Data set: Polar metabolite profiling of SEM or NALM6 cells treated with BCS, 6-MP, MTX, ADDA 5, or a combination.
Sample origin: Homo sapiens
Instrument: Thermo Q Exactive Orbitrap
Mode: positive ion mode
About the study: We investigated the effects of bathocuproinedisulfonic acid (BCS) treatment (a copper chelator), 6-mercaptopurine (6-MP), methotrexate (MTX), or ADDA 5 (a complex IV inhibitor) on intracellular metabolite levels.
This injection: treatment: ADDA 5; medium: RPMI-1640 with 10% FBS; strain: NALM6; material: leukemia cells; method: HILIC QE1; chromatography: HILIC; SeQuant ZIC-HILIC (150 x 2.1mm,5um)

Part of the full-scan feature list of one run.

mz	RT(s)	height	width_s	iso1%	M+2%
75.100	10	8.0e5	7	-	-
72.068	13	8.2e5	19	-	-
125.084	20	2.5e6	13	-	-
124.082	20	1.7e6	22	-	-
85.039	20	1.5e6	6	-	-
123.079	20	8.7e5	9	-	-
99.079	22	3.2e6	13	-	-
136.062	22	1.0e6	27	-	-
98.071	25	1.5e7	10	-	-
74.096	26	1.1e7	12	-	-
118.086	26	1.9e6	6	-	-
74.096	37	6.4e6	7	-	-
124.087	38	3.3e8	16	0	-
98.071	38	1.9e7	16	-	-
102.128	38	5.1e6	10	6	-
99.079	38	4.0e6	7	-	-
125.084	38	3.2e6	25	-	-
100.063	38	2.3e6	4	-	-
118.086	38	2.2e6	13	-	-
136.061	38	1.0e6	111	-	-
74.096	40	1.3e7	16	-	-
99.079	46	3.0e6	10	-	-
123.079	46	1.6e6	6	-	-
81.045	46	1.4e6	10	-	-
75.055	52	7.6e5	27	-	-
74.096	53	8.3e6	7	-	-
721.506	55	1.3e6	17	43	14
125.084	56	2.0e6	10	-	-
124.087	61	3.0e8	6	-	-
98.071	61	1.7e7	19	-	-
123.079	61	1.6e6	11	-	-
99.079	69	3.0e6	7	-	-
100.063	69	2.8e6	7	-	-
74.096	75	8.6e6	26	-	-
124.082	77	1.4e6	6	-	-
125.084	78	3.1e6	23	-	-
124.087	80	3.1e8	29	-	-
98.071	80	1.8e7	8	-	-
123.079	80	2.2e6	10	-	-
100.063	80	1.8e6	6	-	-
74.096	85	7.7e6	8	-	-
125.084	85	2.0e6	10	-	-
74.096	95	7.2e6	15	-	-
124.083	96	1.7e6	13	-	-
125.084	100	1.8e6	7	-	-
460.203	100	1.0e6	78	39	5
102.128	101	3.4e6	28	-	-
118.086	101	2.2e6	34	-	-
296.131	101	2.2e6	73	17	5
124.082	101	1.6e6	10	-	-
74.096	103	8.0e6	16	-	-
75.055	103	9.8e5	42	-	-
124.087	113	2.2e8	11	6	-
838.558	113	8.4e5	16	60	-
836.543	114	8.3e5	13	61	-
902.574	114	8.0e5	11	50	-
788.544	114	7.9e5	13	43	-
904.589	116	3.5e6	13	55	26
790.558	116	2.4e6	13	45	24
627.534	116	1.5e6	13	49	20
762.528	116	1.0e6	13	45	-
814.558	116	8.4e5	13	49	-
748.525	116	8.2e5	11	44	-
760.583	117	4.4e7	18	48	13
732.552	117	2.4e7	18	45	-
786.599	117	2.3e7	18	45	-
758.568	117	1.7e7	18	44	-
782.568	117	1.2e7	18	49	-
808.583	117	1.1e7	14	49	-
810.599	117	1.1e7	13	52	29
788.613	117	9.3e6	18	45	12
784.583	117	8.0e6	18	50	-
746.604	117	5.4e6	18	50	12
718.573	117	5.0e6	18	50	-
768.551	117	4.8e6	11	50	21
768.588	117	4.1e6	14	46	-
474.008	117	4.1e6	10	21	15
806.568	117	3.8e6	13	38	-
730.537	117	3.7e6	16	34	-
794.604	117	3.0e6	13	47	-
746.567	117	3.0e6	18	46	18
832.583	117	2.9e6	10	57	-
834.598	117	2.9e6	10	44	-
706.537	117	2.8e6	16	39	11
744.588	117	2.8e6	18	44	-
567.251	117	2.3e6	14	44	-
766.572	117	2.2e6	13	38	-
796.618	117	2.2e6	13	52	22
100.063	117	2.1e6	21	-	-
720.587	117	2.1e6	18	37	-
780.553	117	2.1e6	18	56	-
724.526	117	2.0e6	8	43	16
756.553	117	1.9e6	18	57	-
766.536	117	1.7e6	13	45	-
830.568	117	1.7e6	10	48	-
836.613	117	1.6e6	10	49	-
84.509	117	1.6e6	18	-	-
744.552	117	1.6e6	18	40	-
752.557	117	1.5e6	14	39	22
772.582	117	1.5e6	18	54	-
704.523	117	1.4e6	16	40	-
716.557	117	1.4e6	16	49	-
856.583	117	1.4e6	10	48	-
792.588	117	1.4e6	18	51	-
184.073	117	1.3e6	16	-	-
854.568	117	1.3e6	8	42	-
772.619	117	1.2e6	10	44	-
774.598	117	1.1e6	13	49	-
84.507	117	9.9e5	14	-	-
718.537	117	9.9e5	18	45	-
858.598	117	9.3e5	10	49	-
750.541	117	9.1e5	10	54	-
740.521	117	8.7e5	13	51	-
81.394	117	8.4e5	16	-	-
754.535	117	8.0e5	19	60	-
466.174	117	7.7e5	10	-	-
87.399	117	7.6e5	18	-	-
654.331	117	7.4e5	8	54	-
311.185	119	6.9e6	11	17	-
442.036	119	6.7e6	8	18	8
446.992	119	2.3e6	8	15	-
870.995	119	1.6e6	6	-	-
470.068	119	1.6e6	11	14	-
813.681	119	9.0e5	16	-	-
462.966	119	8.2e5	8	-	-
124.087	122	2.8e8	14	6	-
98.071	122	1.6e7	18	-	-
125.084	122	2.8e6	19	-	-
239.127	122	1.6e6	11	-	-
81.045	122	1.6e6	18	-	-
85.039	122	1.3e6	34	-	-
393.285	124	3.1e7	11	23	3
376.259	124	2.0e7	10	23	3
449.348	124	1.7e7	11	28	4
703.574	124	9.5e6	18	41	12
434.312	124	8.1e6	11	23	-
421.316	124	7.7e6	11	22	-
701.557	124	1.8e6	14	34	-
384.771	124	1.8e6	14	48	-
608.503	124	1.4e6	11	42	-
634.518	124	1.0e6	27	41	-
399.250	124	1.0e6	11	-	-
356.242	124	1.0e6	11	-	-
606.487	124	9.8e5	18	47	-
392.254	124	8.8e5	14	-	-
123.079	125	3.1e6	10	-	-
171.138	125	1.8e6	13	13	-
124.082	125	1.8e6	26	-	-
82.052	125	1.3e6	21	-	-
335.105	127	1.1e7	8	19	5
160.042	127	9.5e6	8	8	4
149.059	127	6.8e6	11	10	-
176.070	127	5.7e6	8	10	-
264.078	127	3.8e6	10	16	28
243.182	127	1.4e6	8	23	-
393.158	127	1.2e6	10	-	-
745.525	127	8.0e5	6	47	-
293.195	127	7.5e5	8	-	-
226.180	129	2.3e7	8	14	-
244.190	129	1.2e7	6	13	-
524.370	129	4.5e6	13	28	-
459.067	129	4.0e6	10	18	7
228.195	129	4.0e6	16	17	-
380.163	129	3.3e6	8	20	-
496.339	129	2.8e6	14	29	-
522.354	129	2.1e6	11	42	-
357.087	129	1.9e6	10	23	-
198.185	129	1.9e6	8	-	-
309.226	129	1.7e6	10	-	-
289.248	129	1.6e6	6	-	-
180.174	129	1.6e6	6	-	-
315.122	129	1.4e6	11	27	-
302.243	129	1.4e6	6	-	-
266.172	129	1.3e6	8	-	-
360.180	129	1.3e6	10	-	-
163.075	129	1.1e6	14	-	-
332.148	129	1.1e6	11	-	-
309.126	129	9.7e5	8	-	-
544.339	129	9.4e5	10	33	-
114.037	129	9.3e5	8	-	-
209.153	129	8.6e5	11	-	-
118.065	129	8.6e5	16	-	-
250.062	129	7.6e5	6	-	-
74.096	130	5.0e6	13	-	-
348.064	132	7.4e6	11	18	5
123.079	132	4.3e6	8	-	-
380.036	132	1.3e6	10	-	-
98.071	133	9.9e6	14	-	-
251.185	133	4.3e6	8	15	-
212.164	133	3.3e6	10	13	-
370.241	133	1.9e6	13	22	-
230.174	133	1.6e6	10	-	-
384.252	133	1.4e6	18	30	-
402.263	133	1.2e6	23	29	-
445.051	133	1.1e6	10	-	-
295.211	133	8.9e5	10	-	-
520.332	133	8.4e5	8	-	-
371.257	133	7.9e5	16	-	-
368.036	133	7.8e5	11	-	-
236.047	133	7.5e5	6	-	-
